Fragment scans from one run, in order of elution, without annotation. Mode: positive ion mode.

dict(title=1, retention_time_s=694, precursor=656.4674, peakList=[(141.0700, 11), (274.1478, 12), (344.1971, 18), (345.2042, 11), (358.2202, 16), (376.2310, 100), (377.2329, 40), (378.2280, 11), (654.4827, 40), (656.4713, 49)])

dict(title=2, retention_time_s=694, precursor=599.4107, peakList=[(102.0548, 29), (145.0999, 23), (312.2543, 20), (356.2866, 16), (376.2345, 25), (580.4934, 29), (597.3052, 20), (597.3876, 22), (597.5024, 30), (599.4116, 100)])

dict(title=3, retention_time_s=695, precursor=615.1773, peakList=[(360.2354, 10), (461.2285, 9), (505.2541, 8), (513.1046, 7), (525.1309, 7), (527.1218, 11), (528.1211, 9), (588.1874, 9), (613.1771, 100), (615.1781, 82)])

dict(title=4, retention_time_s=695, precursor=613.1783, peakList=[(328.2059, 9), (360.2339, 13), (461.2321, 17), (525.1224, 9), (527.1282, 9), (534.2596, 18), (585.1870, 14), (587.1880, 17), (588.1815, 9), (613.1805, 100)])

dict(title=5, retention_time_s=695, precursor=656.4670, peakList=[(97.0073, 18), (141.0372, 19), (344.2057, 18), (376.2295, 100), (377.2354, 85), (378.2256, 18), (381.1285, 15), (653.4478, 16), (654.4753, 42), (656.4673, 96)])

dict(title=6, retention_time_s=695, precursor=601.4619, peakList=[(84.9064, 4), (150.0875, 4), (244.1550, 4), (273.1613, 4), (376.2300, 7), (377.2254, 5), (411.7585, 4), (584.4802, 4), (599.4070, 17), (601.4640, 100)])

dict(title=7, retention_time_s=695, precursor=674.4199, peakList=[(269.1854, 13), (338.3402, 30), (344.2561, 16), (374.2222, 17), (376.2261, 16), (380.2067, 11), (398.2126, 18), (400.2210, 13), (672.4832, 12), (674.4178, 100)])

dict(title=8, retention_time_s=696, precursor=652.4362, peakList=[(107.0854, 13), (277.1658, 14), (344.2026, 22), (344.2596, 24), (358.2177, 12), (376.2310, 100), (377.2333, 32), (650.4005, 12), (650.4650, 18), (652.4438, 14)])

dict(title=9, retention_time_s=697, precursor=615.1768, peakList=[(361.2385, 8), (376.2302, 14), (433.2383, 8), (461.2325, 14), (525.1340, 12), (534.2600, 11), (585.1841, 9), (587.1786, 8), (613.1798, 67), (615.1790, 100)])

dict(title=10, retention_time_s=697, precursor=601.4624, peakList=[(123.1147, 4), (294.2398, 4), (356.3223, 4), (530.3018, 4), (584.4333, 4), (584.5545, 4), (586.4439, 5), (598.3976, 7), (599.4135, 24), (601.4640, 100)])

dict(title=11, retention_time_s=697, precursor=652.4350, peakList=[(169.0983, 11), (344.2045, 20), (374.2126, 19), (375.2183, 14), (376.2299, 100), (394.2365, 12), (578.2869, 12), (638.4678, 26), (649.4573, 26), (650.4503, 14)])

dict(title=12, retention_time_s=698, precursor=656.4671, peakList=[(223.1445, 10), (333.1440, 19), (344.2019, 16), (376.2314, 82), (377.2341, 21), (378.2344, 12), (599.4342, 13), (654.4509, 13), (654.4934, 10), (656.4719, 100)])

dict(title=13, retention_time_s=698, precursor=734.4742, peakList=[(159.1103, 8), (278.1718, 6), (310.1268, 5), (357.2389, 5), (412.1465, 5), (455.1367, 7), (701.4610, 5), (731.4777, 9), (732.4587, 5), (734.4772, 100)])

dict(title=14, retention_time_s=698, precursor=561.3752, peakList=[(105.0699, 11), (133.1010, 9), (282.0867, 15), (558.4388, 53), (558.4979, 13), (558.6029, 26), (559.3896, 27), (559.4226, 24), (559.4389, 18), (561.3810, 100)])

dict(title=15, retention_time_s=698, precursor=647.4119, peakList=[(161.0966, 12), (235.1313, 17), (263.1269, 15), (293.2003, 11), (374.2123, 22), (486.3563, 11), (578.2928, 12), (645.4361, 16), (645.4856, 23), (647.4138, 100)])

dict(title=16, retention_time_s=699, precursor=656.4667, peakList=[(140.0514, 8), (145.0981, 11), (223.1434, 12), (344.2038, 15), (358.2217, 9), (376.2311, 100), (377.2334, 23), (547.3318, 12), (599.4446, 11), (656.4670, 52)])

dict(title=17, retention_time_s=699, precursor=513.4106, peakList=[(224.1098, 4), (229.1322, 4), (254.1344, 4), (261.1431, 3), (435.2226, 3), (510.2692, 3), (510.3246, 3), (511.2892, 3), (511.3562, 43), (513.4106, 100)])

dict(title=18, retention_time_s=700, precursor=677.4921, peakList=[(175.0574, 8), (279.0862, 10), (283.2088, 7), (344.2545, 14), (376.2304, 17), (579.3918, 7), (617.4017, 7), (674.4610, 7), (675.4396, 16), (677.4932, 100)])

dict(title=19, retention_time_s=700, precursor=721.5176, peakList=[(177.1132, 7), (310.3159, 9), (336.2941, 9), (413.2657, 7), (463.2946, 7), (543.5129, 10), (718.4308, 8), (718.4706, 9), (719.4617, 18), (721.5216, 100)])

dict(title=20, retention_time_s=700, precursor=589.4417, peakList=[(99.0549, 7), (163.0732, 7), (196.1366, 7), (201.1681, 7), (215.0846, 8), (351.1342, 7), (359.2377, 7), (586.4305, 8), (587.4256, 25), (589.4431, 100)])

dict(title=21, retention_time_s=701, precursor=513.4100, peakList=[(141.0803, 3), (171.1116, 3), (481.3617, 2), (510.5204, 4), (511.3609, 15), (513.4113, 100)])

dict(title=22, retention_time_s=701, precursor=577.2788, peakList=[(461.1868, 9), (476.2171, 12), (489.2124, 12), (503.2443, 64), (504.2473, 19), (549.2820, 36), (550.2830, 19), (575.3552, 12), (575.4176, 16), (577.2827, 100)])

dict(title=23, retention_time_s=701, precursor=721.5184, peakList=[(147.1177, 7), (311.2975, 6), (352.2231, 5), (360.2403, 5), (470.0844, 5), (491.3539, 5), (659.4382, 5), (718.4163, 5), (719.4737, 5), (721.5206, 100)])

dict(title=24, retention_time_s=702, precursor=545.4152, peakList=[(142.0813, 8), (226.0867, 7), (231.0885, 12), (290.1826, 10), (293.1318, 7), (420.2733, 8), (451.7297, 8), (542.4792, 9), (543.3909, 19), (545.4166, 100)])

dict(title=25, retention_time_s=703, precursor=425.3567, peakList=[(111.1164, 4), (123.0818, 5), (153.1242, 5), (161.1283, 4), (327.2273, 6), (349.1061, 5), (350.3000, 5), (374.2547, 5), (411.3625, 6), (425.3598, 100)])

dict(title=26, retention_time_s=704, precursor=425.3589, peakList=[(122.0623, 4), (130.0622, 4), (147.0809, 3), (183.0606, 5), (187.8213, 3), (222.1529, 3), (301.2992, 4), (389.3946, 4), (411.3595, 7), (425.3603, 100)])

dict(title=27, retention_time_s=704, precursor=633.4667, peakList=[(97.0102, 5), (127.0348, 5), (360.2304, 6), (376.2305, 9), (377.2331, 5), (494.2281, 5), (630.3893, 5), (630.4517, 6), (631.4445, 10), (633.4694, 100)])

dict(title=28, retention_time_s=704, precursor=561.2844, peakList=[(475.2104, 11), (476.2144, 18), (503.2013, 8), (504.2482, 12), (505.2521, 11), (532.2463, 12), (533.2513, 8), (558.4418, 8), (559.3788, 9), (561.2856, 100)])

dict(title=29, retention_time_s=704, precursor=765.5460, peakList=[(237.1113, 6), (245.0921, 9), (260.2389, 6), (265.1089, 11), (283.1077, 6), (313.2753, 8), (382.9226, 6), (761.5856, 6), (763.4733, 7), (765.5472, 100)])

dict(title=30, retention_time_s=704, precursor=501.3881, peakList=[(122.1085, 8), (188.1013, 9), (189.1119, 8), (345.2030, 5), (499.3584, 10), (499.4222, 10), (501.3878, 100)])

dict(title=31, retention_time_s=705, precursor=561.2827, peakList=[(435.2559, 19), (461.2305, 13), (475.2165, 13), (476.2202, 19), (504.2502, 24), (532.2435, 27), (533.2499, 19), (535.2725, 15), (536.3012, 13), (561.2850, 100)])

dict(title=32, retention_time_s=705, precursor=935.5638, peakList=[(161.1409, 3), (185.0407, 3), (313.2747, 4), (390.1872, 3), (428.4338, 3), (659.3573, 12), (679.3264, 6), (773.5078, 5), (932.5732, 3), (935.5699, 100)])

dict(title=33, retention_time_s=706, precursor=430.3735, peakList=[(145.1014, 11), (159.1171, 12), (175.1108, 24), (175.1439, 13), (201.1762, 10), (263.1696, 10), (394.3582, 13), (411.3613, 11), (428.4203, 20), (430.3736, 100)])

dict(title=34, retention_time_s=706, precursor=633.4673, peakList=[(461.2289, 5), (487.2424, 3), (561.2852, 26), (562.2872, 11), (563.2945, 5), (564.2902, 3), (589.2755, 3), (631.4451, 5), (631.4589, 3), (633.4674, 100)])

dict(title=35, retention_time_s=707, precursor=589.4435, peakList=[(161.1328, 6), (175.1477, 6), (193.0456, 4), (259.2050, 5), (313.2737, 12), (314.2762, 5), (333.2387, 6), (503.2422, 17), (549.2846, 9), (589.4415, 100)])

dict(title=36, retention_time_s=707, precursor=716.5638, peakList=[(146.1119, 25), (247.2054, 25), (275.2260, 25), (389.1054, 29), (534.4857, 25), (699.3035, 23), (713.4594, 31), (713.5552, 36), (714.5095, 34), (716.5624, 100)])

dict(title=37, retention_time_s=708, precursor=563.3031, peakList=[(433.2023, 4), (434.2465, 3), (435.2555, 10), (447.2181, 9), (461.2343, 5), (507.2749, 4), (534.2633, 4), (535.2966, 14), (536.3047, 6), (563.3050, 100)])

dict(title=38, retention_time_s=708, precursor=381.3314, peakList=[(324.2230, 9), (335.6964, 10), (346.7330, 7), (347.2192, 6), (379.1561, 8), (381.3351, 100)])

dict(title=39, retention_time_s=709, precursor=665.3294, peakList=[(459.2136, 13), (549.2879, 10), (559.2696, 50), (560.2783, 29), (561.2807, 10), (577.2745, 14), (587.2629, 19), (619.2956, 14), (620.2906, 17), (665.3329, 100)])

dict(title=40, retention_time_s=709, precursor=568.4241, peakList=[(175.1478, 11), (213.0738, 20), (449.2199, 18), (463.2426, 11), (476.3612, 19), (536.2771, 14), (537.2815, 14), (565.3077, 100), (566.3108, 53), (568.4216, 21)])

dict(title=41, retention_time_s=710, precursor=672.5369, peakList=[(121.0635, 68), (391.2810, 61), (395.0747, 45), (425.2791, 42), (477.3181, 46), (581.2075, 38), (583.1993, 46), (655.5114, 45), (670.5189, 41), (672.5363, 100)])

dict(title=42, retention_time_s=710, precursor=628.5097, peakList=[(159.1179, 40), (177.1187, 31), (200.1006, 26), (376.2278, 60), (378.2348, 23), (486.3479, 22), (534.4452, 38), (611.4818, 36), (614.4473, 25), (628.5132, 100)])

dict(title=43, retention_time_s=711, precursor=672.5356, peakList=[(149.0953, 24), (285.0896, 33), (285.1433, 33), (293.1105, 24), (335.2196, 50), (421.2563, 29), (529.3670, 37), (655.5137, 32), (670.4056, 31), (672.5392, 100)])

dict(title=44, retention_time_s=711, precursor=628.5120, peakList=[(130.0917, 35), (131.0838, 50), (171.0614, 35), (307.1290, 43), (376.2322, 100), (612.4736, 35), (625.4272, 43), (625.5465, 36), (626.3763, 49), (628.5095, 61)])

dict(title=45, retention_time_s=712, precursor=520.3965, peakList=[(145.1026, 10), (163.1119, 12), (188.0987, 15), (191.1082, 14), (250.1433, 31), (278.1406, 10), (296.1494, 17), (408.2743, 18), (517.3641, 12), (520.3978, 100)])

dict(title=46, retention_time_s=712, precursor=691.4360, peakList=[(205.0846, 16), (233.0821, 13), (251.0900, 42), (252.0925, 17), (519.2922, 22), (520.2807, 14), (631.4174, 17), (688.4689, 19), (689.5018, 16), (691.4415, 100)])

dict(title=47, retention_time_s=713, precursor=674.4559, peakList=[(166.0967, 33), (186.0864, 34), (287.1417, 28), (335.2244, 30), (396.1435, 30), (655.5087, 45), (671.4800, 32), (672.4475, 36), (672.5346, 68), (674.4636, 100)])

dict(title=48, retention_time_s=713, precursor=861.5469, peakList=[(415.1765, 100), (471.2379, 45), (472.2451, 45), (527.2988, 66), (528.3006, 49), (637.2981, 34), (693.3619, 40), (694.3672, 37), (749.4280, 68), (861.5515, 34)])

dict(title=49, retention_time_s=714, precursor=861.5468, peakList=[(415.1769, 92), (416.1805, 37), (471.2376, 92), (527.2982, 100), (528.3052, 37), (637.3009, 37), (693.3613, 66), (731.4106, 35), (749.4238, 77), (750.4333, 44)])

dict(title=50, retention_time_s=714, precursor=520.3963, peakList=[(149.0939, 11), (191.1071, 12), (250.1420, 37), (251.1509, 10), (271.1521, 16), (367.7502, 9), (397.2954, 13), (517.3646, 12), (518.3783, 13), (520.3986, 100)])

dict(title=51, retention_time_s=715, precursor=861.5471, peakList=[(415.1750, 93), (416.1785, 32), (471.2392, 66), (472.2406, 33), (527.3005, 100), (637.2997, 43), (693.3638, 62), (731.4174, 32), (749.4280, 65), (750.4266, 37)])

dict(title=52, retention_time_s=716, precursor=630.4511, peakList=[(200.1010, 10), (344.2035, 14), (358.2260, 12), (376.2311, 100), (377.2347, 22), (485.3454, 18), (507.3274, 11), (628.4274, 12), (628.5159, 17), (630.4538, 30)])

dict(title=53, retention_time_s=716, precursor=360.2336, peakList=[(119.0989, 8), (131.0850, 8), (140.0519, 5), (152.0620, 13), (326.1915, 4), (349.0765, 6), (360.2361, 100)])

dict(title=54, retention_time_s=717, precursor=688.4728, peakList=[(205.0854, 30), (223.0978, 17), (233.0809, 31), (251.0914, 100), (269.1008, 45), (519.2946, 20), (631.4159, 20), (632.4187, 17), (686.4560, 32), (688.4733, 66)])

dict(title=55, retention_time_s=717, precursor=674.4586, peakList=[(250.1414, 28), (294.1284, 40), (376.2262, 22), (400.2254, 26), (477.3170, 31), (671.2621, 41), (672.2627, 32), (672.4719, 23), (672.5377, 30), (674.4594, 100)])

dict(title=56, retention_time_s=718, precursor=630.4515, peakList=[(97.0104, 27), (139.0585, 17), (344.2008, 24), (358.2200, 32), (376.2292, 100), (377.2341, 28), (485.3559, 17), (627.4371, 16), (628.4482, 23), (630.4510, 46)])

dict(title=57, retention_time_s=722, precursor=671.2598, peakList=[(251.0927, 22), (575.2681, 13), (585.2498, 13), (593.2319, 27), (594.2379, 19), (595.2259, 18), (621.2288, 19), (622.2292, 12), (653.2484, 15), (671.2634, 100)])

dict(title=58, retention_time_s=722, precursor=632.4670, peakList=[(140.0466, 11), (358.2173, 16), (359.2270, 14), (376.2304, 62), (377.2285, 21), (378.2246, 18), (629.4742, 25), (630.4095, 17), (630.4502, 23), (632.4644, 100)])

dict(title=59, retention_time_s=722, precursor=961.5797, peakList=[(433.2145, 4), (659.3565, 15), (660.3695, 7), (661.3726, 7), (705.3452, 4), (799.5236, 5), (898.5475, 5), (958.5873, 8), (959.6011, 12), (961.5862, 100)])

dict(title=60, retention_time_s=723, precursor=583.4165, peakList=[(161.0584, 34), (179.0700, 40), (189.0540, 36), (197.0805, 32), (207.0637, 28), (225.0746, 100), (281.1396, 34), (299.1506, 44), (300.1576, 16), (411.2731, 28)])

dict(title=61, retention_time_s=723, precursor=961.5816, peakList=[(398.2011, 6), (501.3899, 6), (543.3026, 6), (551.3721, 7), (659.3565, 9), (705.3376, 8), (899.5852, 6), (958.5841, 14), (959.6143, 8), (961.5876, 100)])

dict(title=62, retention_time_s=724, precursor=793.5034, peakList=[(67.0388, 7), (227.1345, 7), (405.2949, 8), (481.2793, 12), (534.7480, 7), (682.3821, 7), (789.5817, 7), (790.5568, 9), (791.4943, 13), (793.5056, 100)])

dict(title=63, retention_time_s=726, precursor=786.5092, peakList=[(300.1562, 9), (318.1653, 11), (323.1581, 7), (346.1621, 11), (364.1734, 12), (615.3870, 8), (726.4893, 8), (727.5004, 8), (728.5167, 8), (786.5126, 100)])

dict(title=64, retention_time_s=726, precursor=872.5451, peakList=[(344.1850, 8), (372.1772, 9), (390.1878, 15), (507.2935, 8), (700.4156, 7), (753.5098, 9), (812.5220, 10), (813.5345, 14), (815.5259, 8), (872.5524, 100)])

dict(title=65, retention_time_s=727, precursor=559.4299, peakList=[(142.0642, 11), (172.1228, 9), (247.1670, 5), (293.1264, 7), (461.2245, 7), (535.2651, 7), (556.4445, 5), (557.3580, 7), (557.4028, 13), (559.4319, 100)])

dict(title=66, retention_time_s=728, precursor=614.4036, peakList=[(139.0554, 11), (141.0505, 11), (148.1158, 11), (166.0670, 10), (260.1480, 10), (307.3167, 11), (328.2092, 31), (360.2357, 100), (361.2448, 23), (614.4063, 95)])

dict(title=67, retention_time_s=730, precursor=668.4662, peakList=[(493.1812, 15), (519.1924, 11), (593.2318, 100), (594.2346, 39), (595.2270, 19), (621.2262, 55), (622.2283, 14), (653.2526, 78), (654.2497, 24), (655.2510, 28)])

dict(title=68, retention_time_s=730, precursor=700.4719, peakList=[(246.1478, 7), (256.1324, 9), (320.1461, 25), (376.2277, 8), (416.2069, 12), (528.3286, 15), (588.3499, 10), (640.4583, 12), (641.4528, 6), (700.4756, 100)])

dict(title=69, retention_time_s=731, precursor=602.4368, peakList=[(207.0681, 7), (225.0747, 5), (376.2274, 5), (378.1907, 5), (419.2999, 5), (463.3018, 6), (490.3126, 11), (491.3195, 5), (600.4225, 29), (602.4398, 100)])

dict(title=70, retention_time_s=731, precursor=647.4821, peakList=[(97.0120, 5), (192.1133, 5), (204.0899, 6), (242.2078, 5), (258.9926, 5), (523.3537, 5), (629.4627, 6), (644.4575, 8), (645.4622, 9), (647.4841, 100)])

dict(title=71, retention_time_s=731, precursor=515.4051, peakList=[(153.0517, 28), (161.1186, 16), (181.0511, 21), (218.1877, 17), (255.1206, 54), (407.2407, 28), (448.3002, 17), (513.1802, 21), (513.4031, 22), (515.4066, 100)])

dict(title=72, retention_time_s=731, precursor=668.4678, peakList=[(519.1872, 22), (593.2297, 84), (594.2323, 20), (595.2266, 31), (621.2239, 50), (622.2318, 25), (623.2349, 23), (653.2516, 100), (654.2579, 35), (666.4474, 24)])

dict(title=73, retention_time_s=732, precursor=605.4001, peakList=[(151.0737, 12), (166.0642, 7), (225.0759, 15), (308.2971, 8), (433.2583, 7), (463.2992, 7), (493.2703, 11), (602.4396, 44), (603.4580, 100), (605.4020, 83)])

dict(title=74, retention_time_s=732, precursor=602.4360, peakList=[(179.0682, 15), (186.0911, 15), (207.0673, 19), (225.0738, 24), (278.1161, 18), (433.2575, 16), (490.3165, 17), (494.2682, 15), (600.4234, 43), (602.4361, 100)])

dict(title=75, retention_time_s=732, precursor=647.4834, peakList=[(129.0685, 10), (358.2132, 8), (376.2262, 10), (584.4800, 8), (610.4211, 8), (644.4488, 9), (645.3188, 9), (645.4713, 16), (645.5865, 9), (647.4835, 100)])

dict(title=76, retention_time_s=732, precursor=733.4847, peakList=[(217.0815, 14), (253.0692, 12), (257.2320, 9), (279.0862, 16), (337.0898, 16), (360.2299, 13), (561.3422, 20), (729.5407, 9), (731.4774, 16), (733.4903, 100)])

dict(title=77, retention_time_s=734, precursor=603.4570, peakList=[(105.0704, 10), (142.0611, 10), (278.1328, 14), (308.2948, 15), (367.2430, 11), (376.2379, 10), (490.3197, 16), (600.4255, 31), (601.4233, 23), (603.4578, 100)])

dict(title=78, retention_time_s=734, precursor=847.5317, peakList=[(146.1184, 10), (543.2899, 10), (545.3058, 18), (546.3082, 11), (551.5012, 16), (572.8495, 10), (807.9927, 9), (845.4478, 9), (845.5527, 9), (847.5299, 100)])

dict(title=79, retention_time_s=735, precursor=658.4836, peakList=[(97.0129, 18), (149.0400, 12), (152.0516, 16), (166.0701, 13), (344.2032, 22), (358.2186, 57), (376.2298, 92), (378.2260, 12), (656.4717, 30), (658.4846, 100)])

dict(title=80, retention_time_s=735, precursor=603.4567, peakList=[(133.0987, 8), (164.0373, 9), (207.2099, 8), (291.1933, 10), (375.2121, 12), (600.4299, 10), (600.4451, 13), (601.4309, 9), (601.4738, 15), (603.4596, 100)])

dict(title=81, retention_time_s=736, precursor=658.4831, peakList=[(97.0103, 12), (344.2042, 22), (345.2101, 12), (358.2183, 26), (374.2143, 10), (376.2314, 67), (377.2370, 18), (378.2365, 10), (656.4783, 14), (658.4872, 100)])

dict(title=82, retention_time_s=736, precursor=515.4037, peakList=[(109.0642, 36), (181.0477, 30), (199.0561, 45), (255.1223, 43), (257.1488, 31), (311.1830, 45), (407.2373, 48), (498.3693, 31), (513.3845, 40), (515.4051, 100)])

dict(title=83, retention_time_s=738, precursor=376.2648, peakList=[(133.0644, 7), (152.0521, 20), (166.0672, 11), (208.0785, 18), (300.8219, 7), (344.7352, 7), (348.3858, 7), (358.2263, 10), (374.2558, 14), (376.2675, 100)])

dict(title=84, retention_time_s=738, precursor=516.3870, peakList=[(57.9873, 19), (119.0837, 18), (133.0621, 24), (178.0357, 20), (181.0512, 39), (182.0519, 31), (407.2375, 53), (513.3971, 46), (514.4017, 24), (516.3841, 100)])

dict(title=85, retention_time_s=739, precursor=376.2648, peakList=[(97.0059, 7), (99.0261, 7), (152.0542, 15), (161.0959, 8), (207.0823, 5), (208.0801, 12), (267.2154, 5), (358.2673, 5), (374.2461, 8), (376.2668, 100)])

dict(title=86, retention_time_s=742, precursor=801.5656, peakList=[(223.1239, 8), (325.1366, 7), (490.1687, 7), (623.3345, 7), (798.5426, 8), (799.4626, 8), (799.5075, 7), (799.5688, 14), (799.6276, 8), (801.5689, 100)])

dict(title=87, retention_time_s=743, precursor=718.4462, peakList=[(145.0992, 8), (213.1609, 14), (318.2220, 13), (376.2297, 14), (442.2312, 8), (575.5041, 8), (658.4512, 10), (715.2962, 12), (716.5732, 9), (718.4457, 100)])

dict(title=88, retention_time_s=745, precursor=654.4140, peakList=[(97.0114, 16), (105.0721, 15), (269.1872, 19), (358.2179, 16), (376.2326, 88), (595.2474, 44), (596.2502, 20), (651.4344, 19), (652.4923, 21), (654.4199, 100)])

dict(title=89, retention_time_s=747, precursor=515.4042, peakList=[(178.0862, 4), (193.1199, 52), (237.1092, 45), (238.1149, 9), (329.7473, 4), (512.4366, 3), (513.3448, 5), (513.4070, 7), (513.5228, 3), (515.4050, 100)])

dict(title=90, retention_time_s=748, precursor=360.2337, peakList=[(105.0680, 11), (111.0303, 4), (140.0491, 4), (177.8713, 4), (204.0888, 3), (240.0832, 4), (242.0223, 4), (358.2238, 5), (358.7220, 5), (360.2347, 100)])

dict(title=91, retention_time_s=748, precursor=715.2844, peakList=[(528.2339, 10), (531.2320, 10), (537.2055, 9), (593.3167, 13), (609.2267, 16), (628.2798, 27), (629.2894, 16), (630.2848, 11), (713.5209, 18), (715.2895, 100)])

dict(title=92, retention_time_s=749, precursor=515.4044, peakList=[(179.1148, 5), (193.1202, 67), (194.1220, 7), (237.1091, 49), (238.1107, 8), (282.2893, 5), (381.7139, 5), (513.3518, 5), (513.4116, 7), (515.4059, 100)])

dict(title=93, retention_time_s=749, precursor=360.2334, peakList=[(105.0709, 10), (141.0640, 7), (162.0541, 6), (166.0672, 12), (178.0623, 7), (180.0903, 6), (328.2039, 4), (360.2356, 100)])

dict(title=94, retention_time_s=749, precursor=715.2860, peakList=[(376.2393, 12), (596.1987, 12), (615.2495, 11), (628.2811, 38), (629.2787, 12), (630.2714, 13), (651.2747, 11), (670.2530, 12), (713.5174, 49), (715.2882, 100)])

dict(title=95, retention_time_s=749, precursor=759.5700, peakList=[(192.0390, 8), (285.2292, 7), (341.0723, 9), (535.3261, 12), (647.4501, 17), (648.4560, 13), (756.5098, 8), (757.5396, 13), (758.0209, 8), (759.5742, 100)])

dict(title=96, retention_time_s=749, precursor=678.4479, peakList=[(106.0837, 8), (152.0508, 10), (352.2258, 11), (358.2161, 9), (374.2141, 8), (398.2059, 13), (400.2340, 8), (660.4552, 8), (676.4799, 12), (678.4541, 100)])

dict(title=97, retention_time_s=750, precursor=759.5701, peakList=[(131.0873, 7), (146.1137, 7), (474.3636, 9), (527.4474, 8), (535.3202, 12), (647.4467, 26), (757.3962, 10), (757.4828, 8), (757.5453, 11), (759.5787, 100)])

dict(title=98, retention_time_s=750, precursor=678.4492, peakList=[(238.1302, 10), (352.2283, 23), (372.2392, 10), (374.2047, 18), (398.2149, 16), (404.2582, 18), (675.4818, 16), (676.3908, 10), (676.4896, 17), (678.4510, 100)])

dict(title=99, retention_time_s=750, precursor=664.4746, peakList=[(278.1370, 16), (358.2148, 9), (380.2009, 11), (388.1871, 10), (440.2347, 9), (552.3568, 14), (553.3685, 9), (661.4752, 14), (662.4930, 37), (664.4788, 100)])

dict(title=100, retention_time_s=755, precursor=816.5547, peakList=[(241.0839, 24), (259.0984, 32), (305.1024, 78), (323.1136, 55), (379.1738, 22), (759.5029, 29), (760.5012, 37), (813.5526, 22), (814.5475, 39), (816.5560, 100)])

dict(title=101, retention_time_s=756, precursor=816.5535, peakList=[(146.1180, 15), (259.0955, 15), (277.1095, 21), (305.1035, 18), (323.1132, 43), (699.4758, 16), (756.5489, 22), (757.5372, 17), (759.4984, 23), (816.5599, 100)])

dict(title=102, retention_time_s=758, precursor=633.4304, peakList=[(224.1130, 25), (374.2146, 15), (376.2270, 40), (406.2067, 14), (409.1833, 13), (521.2988, 19), (523.3198, 22), (630.4540, 27), (631.4586, 24), (633.4319, 100)])

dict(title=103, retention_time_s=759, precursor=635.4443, peakList=[(166.0738, 6), (195.1020, 5), (376.2297, 26), (377.2325, 10), (411.1968, 7), (523.3275, 17), (524.3250, 7), (632.4709, 28), (633.4297, 63), (635.4485, 100)])

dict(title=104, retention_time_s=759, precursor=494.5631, peakList=[(147.1188, 7), (171.0429, 9), (172.8620, 8), (270.3185, 7), (381.7945, 5), (463.3427, 6), (464.3249, 5), (471.8060, 6), (492.3682, 5), (494.5671, 100)])

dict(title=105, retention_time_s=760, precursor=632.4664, peakList=[(97.0083, 8), (344.2037, 7), (358.2209, 6), (376.2300, 100), (377.2353, 30), (409.1800, 6), (521.3029, 10), (523.3243, 6), (630.4471, 14), (632.4678, 34)])

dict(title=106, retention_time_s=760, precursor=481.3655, peakList=[(133.0895, 6), (440.1467, 5), (478.3685, 6), (479.2386, 7), (481.3667, 100)])

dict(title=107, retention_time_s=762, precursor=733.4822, peakList=[(233.0778, 9), (261.0737, 8), (279.0851, 19), (297.0953, 7), (561.3363, 10), (673.4558, 15), (674.4664, 7), (730.5281, 13), (731.5199, 7), (733.4860, 100)])

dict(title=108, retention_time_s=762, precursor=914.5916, peakList=[(294.1787, 11), (332.1779, 10), (372.1875, 13), (418.1865, 22), (591.2593, 10), (854.5628, 32), (856.5856, 12), (857.5945, 11), (911.6026, 12), (914.5923, 100)])

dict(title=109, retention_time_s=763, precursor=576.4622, peakList=[(105.0017, 21), (123.1150, 11), (227.1977, 9), (273.1903, 14), (291.1948, 12), (345.2086, 14), (531.4078, 100), (532.4121, 54), (573.4147, 10), (574.4297, 9)])

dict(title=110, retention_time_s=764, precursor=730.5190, peakList=[(233.0790, 29), (251.0909, 37), (261.0747, 27), (279.0850, 100), (280.0900, 23), (297.0955, 33), (353.1535, 26), (561.3402, 28), (673.4605, 62), (730.5206, 55)])

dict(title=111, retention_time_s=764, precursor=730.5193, peakList=[(217.0858, 38), (233.0795, 52), (251.0889, 26), (261.0746, 44), (279.0854, 89), (297.0974, 40), (561.3337, 40), (618.4013, 37), (673.4619, 42), (730.5212, 100)])

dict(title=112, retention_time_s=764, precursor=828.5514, peakList=[(334.1591, 11), (392.1749, 13), (525.2645, 10), (555.3917, 10), (606.3191, 10), (656.4111, 12), (768.5455, 16), (770.5594, 11), (825.5722, 13), (828.5603, 100)])

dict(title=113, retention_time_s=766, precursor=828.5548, peakList=[(306.1710, 7), (332.1495, 6), (334.1642, 9), (374.1599, 14), (656.4092, 17), (768.5345, 9), (769.5428, 8), (770.5400, 14), (771.5535, 6), (828.5607, 100)])

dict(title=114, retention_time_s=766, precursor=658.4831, peakList=[(152.0483, 13), (178.0709, 13), (308.2929, 13), (344.2052, 16), (358.2235, 13), (376.2296, 100), (377.2313, 35), (378.2249, 19), (656.4704, 22), (658.4854, 53)])

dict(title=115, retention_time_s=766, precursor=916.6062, peakList=[(332.1809, 13), (360.1872, 13), (378.1952, 18), (400.1773, 18), (418.1852, 11), (856.6035, 11), (857.5858, 16), (913.6131, 19), (914.6023, 58), (916.6122, 100)])

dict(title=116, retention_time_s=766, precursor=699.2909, peakList=[(593.2307, 55), (594.2342, 32), (595.2278, 18), (621.2245, 28), (622.2307, 18), (623.2224, 12), (653.2513, 50), (654.2607, 17), (655.2521, 20), (699.2935, 100)])

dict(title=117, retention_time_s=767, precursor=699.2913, peakList=[(593.2291, 100), (594.2311, 41), (595.2294, 42), (621.2253, 43), (622.2316, 19), (623.2266, 23), (653.2502, 54), (654.2564, 17), (655.2482, 23), (699.2939, 84)])

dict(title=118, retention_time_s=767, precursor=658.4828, peakList=[(97.0106, 16), (145.1029, 14), (308.2927, 11), (344.2045, 15), (376.2305, 100), (377.2301, 61), (378.2316, 13), (550.3725, 9), (656.4801, 11), (658.4829, 49)])

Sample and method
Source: Cyanobacteria
Acquired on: maXis
Preparation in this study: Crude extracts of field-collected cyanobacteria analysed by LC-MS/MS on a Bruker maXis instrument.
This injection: method: maXis LC-MS/MS; material: field-collected marine cyanobacteria crude extract
Project: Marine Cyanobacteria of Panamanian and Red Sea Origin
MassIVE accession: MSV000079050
